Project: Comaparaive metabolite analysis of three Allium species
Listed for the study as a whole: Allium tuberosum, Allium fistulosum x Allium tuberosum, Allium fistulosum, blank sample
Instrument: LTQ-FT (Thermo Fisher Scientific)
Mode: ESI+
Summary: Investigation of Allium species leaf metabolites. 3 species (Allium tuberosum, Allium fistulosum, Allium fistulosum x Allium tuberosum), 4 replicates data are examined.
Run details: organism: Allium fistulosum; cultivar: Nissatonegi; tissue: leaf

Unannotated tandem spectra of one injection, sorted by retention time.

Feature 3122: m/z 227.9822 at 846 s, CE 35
156.021; 2
165.154; 5
165.985; 6
168.880; 2
180.188; 8
181.998; 17
183.983; 3
186.963; 100
195.161; 3
200.104; 7
204.974; 9
210.121; 20
211.032; 5
212.049; 3
219.084; 2

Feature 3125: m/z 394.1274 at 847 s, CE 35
162.114; 4
230.074; 6
247.230; 5
248.065; 10
265.124; 100
319.134; 3

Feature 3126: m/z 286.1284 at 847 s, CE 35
106.090; 100
121.989; 3
123.060; 3
124.058; 2
147.145; 2
225.065; 2
232.098; 2
240.212; 3
243.137; 4
244.260; 5
245.056; 4
250.275; 4
267.953; 19
269.102; 2
269.930; 2
270.889; 4

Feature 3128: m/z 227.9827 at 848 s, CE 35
88.039; 2
156.023; 3
165.082; 2
166.123; 6
180.055; 3
182.072; 7
186.998; 100
200.033; 3
204.759; 4
210.003; 13
211.118; 3
212.106; 4

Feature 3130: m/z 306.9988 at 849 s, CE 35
265.882; 100
283.121; 3
283.791; 3

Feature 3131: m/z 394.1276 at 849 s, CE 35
162.101; 4
230.035; 6
247.211; 5
247.979; 12
265.090; 100
319.113; 4

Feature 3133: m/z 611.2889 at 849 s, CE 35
174.073; 3
195.065; 14
196.103; 6
236.151; 6
237.285; 4
337.207; 2
349.290; 2
365.276; 7
366.252; 12
367.167; 4
368.268; 7
369.221; 9
397.209; 45
398.268; 100
399.271; 16
435.215; 3
436.267; 8
437.176; 12
438.290; 2
448.223; 43
449.231; 100
450.279; 17
578.230; 33
579.249; 8
592.274; 3
593.235; 4

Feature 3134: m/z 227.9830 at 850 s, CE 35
88.089; 4
121.049; 2
130.061; 9
156.111; 8
166.066; 9
180.063; 9
181.957; 10
184.120; 7
187.021; 100
198.036; 4
199.234; 5
200.020; 10
205.162; 4
209.204; 15
210.163; 14
211.137; 9
212.099; 4
219.068; 8

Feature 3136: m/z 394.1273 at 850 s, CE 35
162.048; 3
230.013; 6
247.082; 4
248.066; 13
265.038; 100
319.163; 5

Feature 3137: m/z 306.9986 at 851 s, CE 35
261.120; 2
265.923; 100

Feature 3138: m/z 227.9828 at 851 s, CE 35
71.092; 2
96.937; 2
116.116; 3
153.997; 6
155.978; 4
164.934; 4
166.111; 15
169.216; 2
170.816; 2
172.138; 7
177.210; 2
179.960; 7
182.106; 21
183.029; 3
184.137; 2
186.945; 100
191.185; 7
193.145; 3
195.123; 3
200.111; 7
205.184; 7
209.088; 11
210.118; 22
211.051; 8
212.017; 2
214.015; 3
218.936; 7

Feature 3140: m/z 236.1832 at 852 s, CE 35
151.065; 8
166.109; 100
221.133; 4

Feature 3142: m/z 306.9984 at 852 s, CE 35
265.861; 100

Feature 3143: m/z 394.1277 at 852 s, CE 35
162.090; 4
230.067; 6
247.248; 4
248.014; 11
265.050; 100
319.078; 4

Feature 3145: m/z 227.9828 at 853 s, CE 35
128.141; 2
155.950; 6
157.861; 2
166.050; 4
179.980; 5
181.986; 11
183.812; 7
186.926; 100
195.162; 3
199.887; 6
205.019; 7
209.054; 3
209.963; 15
210.971; 5
212.132; 3

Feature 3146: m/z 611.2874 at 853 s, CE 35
195.101; 13
196.084; 6
236.116; 6
237.188; 5
365.236; 5
366.232; 13
367.257; 3
368.233; 5
369.243; 9
370.230; 2
397.265; 46
398.237; 99
399.286; 17
414.339; 2
435.234; 3
436.233; 8
437.198; 13
438.283; 3
448.219; 42
449.206; 100
450.204; 19
561.264; 2
578.280; 36
579.310; 8
592.224; 3
593.174; 4

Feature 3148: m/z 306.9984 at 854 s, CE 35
265.916; 100
283.642; 6

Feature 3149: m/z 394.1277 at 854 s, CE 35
162.166; 4
230.081; 7
247.256; 4
247.975; 10
265.039; 100
319.103; 5

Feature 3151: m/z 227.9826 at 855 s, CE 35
130.023; 3
133.055; 4
156.013; 4
165.924; 13
172.101; 2
180.111; 6
182.063; 11
183.981; 4
185.113; 2
186.989; 100
189.956; 3
196.249; 2
199.163; 3
200.116; 6
205.005; 8
209.242; 8
210.079; 16
211.085; 7
212.177; 4
215.918; 3
218.753; 7

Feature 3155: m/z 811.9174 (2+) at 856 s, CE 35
308.226; 3
456.284; 3
666.446; 13
679.836; 8
680.467; 55
681.385; 4
722.956; 16
728.183; 6
736.797; 100
737.503; 37
788.341; 14
789.078; 11
793.225; 5
794.056; 10
795.066; 2
802.194; 8
994.534; 3
995.465; 2
1065.549; 4
1066.471; 8
1067.325; 2
1164.590; 7
1165.552; 21
1166.559; 6
1221.648; 3
1222.608; 8

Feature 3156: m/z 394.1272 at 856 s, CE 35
162.079; 4
230.036; 6
247.183; 5
248.034; 11
265.049; 100
319.044; 4

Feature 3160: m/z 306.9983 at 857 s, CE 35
265.907; 100
298.272; 2

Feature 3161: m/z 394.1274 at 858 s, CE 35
162.108; 4
230.097; 6
247.190; 4
248.123; 10
265.046; 100
319.140; 4
376.091; 2

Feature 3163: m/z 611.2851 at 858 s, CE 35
174.101; 2
195.065; 14
196.090; 6
236.142; 6
237.252; 5
365.276; 6
366.190; 10
367.250; 3
368.263; 7
369.206; 9
397.265; 39
398.253; 100
399.232; 21
405.333; 2
435.263; 3
436.283; 8
437.178; 13
438.309; 3
448.264; 45
449.239; 96
450.265; 27
578.291; 34
579.364; 9
592.336; 2
593.282; 5

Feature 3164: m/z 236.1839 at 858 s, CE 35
86.106; 77
151.076; 9
166.177; 100
220.920; 5

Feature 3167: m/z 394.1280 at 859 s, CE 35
162.156; 4
230.002; 7
247.187; 4
248.056; 13
265.043; 100
319.065; 5
376.076; 3

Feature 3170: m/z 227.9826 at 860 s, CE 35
116.152; 5
133.148; 2
156.186; 3
166.031; 9
167.064; 2
175.083; 3
180.088; 9
181.878; 19
187.069; 100
190.110; 4
193.152; 5
199.158; 5
200.028; 5
205.004; 9
207.162; 2
210.128; 24
211.072; 6
212.132; 9
213.013; 2
216.826; 2

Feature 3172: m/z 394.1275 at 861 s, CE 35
162.039; 4
230.024; 6
248.067; 11
265.066; 100
319.171; 4

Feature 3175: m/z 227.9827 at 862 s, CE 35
130.139; 3
133.098; 3
155.942; 3
166.086; 6
171.130; 3
179.979; 2
181.973; 14
184.153; 3
187.023; 100
199.957; 4
204.790; 12
209.130; 7
210.059; 29
211.136; 9
211.960; 7

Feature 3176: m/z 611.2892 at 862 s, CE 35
195.089; 15
196.239; 6
236.188; 6
237.257; 3
365.259; 5
366.241; 11
367.083; 3
368.213; 6
369.289; 9
397.231; 38
398.269; 100
399.296; 15
414.161; 3
434.343; 2
435.300; 3
436.164; 7
437.145; 11
448.187; 42
449.197; 92
450.198; 14
578.192; 31
579.266; 9
592.332; 3
593.361; 4

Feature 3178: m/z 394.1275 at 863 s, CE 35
162.122; 3
229.974; 7
247.221; 4
248.040; 10
265.116; 100
319.085; 5

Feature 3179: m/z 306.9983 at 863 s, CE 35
130.124; 3
261.065; 4
265.918; 100
298.031; 2

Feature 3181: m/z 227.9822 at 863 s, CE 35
116.085; 2
133.006; 3
155.108; 3
156.068; 4
165.143; 4
166.117; 6
169.027; 4
180.191; 3
181.937; 12
187.001; 100
200.012; 6
204.951; 9
210.114; 33
211.058; 6
212.041; 4
213.086; 2
218.929; 5

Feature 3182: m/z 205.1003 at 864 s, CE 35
114.999; 11
132.980; 23
149.130; 3
151.166; 4
159.133; 64
160.992; 38
163.058; 24
164.056; 41
165.141; 4
168.958; 5
176.929; 66
178.135; 12
179.048; 28
181.793; 15
186.951; 60
188.232; 7
189.099; 25
190.083; 100
192.871; 15
203.014; 12

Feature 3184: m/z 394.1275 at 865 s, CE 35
162.065; 4
230.000; 7
247.203; 4
248.098; 11
265.089; 100
319.108; 5

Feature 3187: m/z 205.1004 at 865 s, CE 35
120.149; 4
127.094; 3
133.052; 14
134.066; 2
135.157; 5
137.073; 4
138.109; 4
143.073; 5
145.072; 4
147.126; 3
149.059; 12
159.070; 100
161.120; 29
163.146; 15
164.064; 49
169.003; 6
175.106; 10
177.058; 58
177.888; 2
179.085; 11
181.047; 4
181.969; 17
182.835; 2
186.953; 62
189.032; 22
189.967; 82
192.999; 4
202.974; 14

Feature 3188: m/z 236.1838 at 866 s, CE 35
151.141; 6
166.166; 100
221.188; 4

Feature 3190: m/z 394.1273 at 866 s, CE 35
162.036; 3
229.961; 7
248.024; 10
265.079; 100
319.163; 4
376.179; 2

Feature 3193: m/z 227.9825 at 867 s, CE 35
102.137; 3
130.097; 4
154.103; 2
156.124; 3
166.035; 3
179.975; 6
182.005; 11
184.104; 3
186.996; 100
200.109; 5
205.096; 5
207.178; 3
208.175; 3
210.083; 19
211.176; 3
212.018; 6

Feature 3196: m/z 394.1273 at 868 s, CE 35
162.137; 3
230.127; 7
247.034; 3
248.081; 12
265.046; 100
319.142; 3
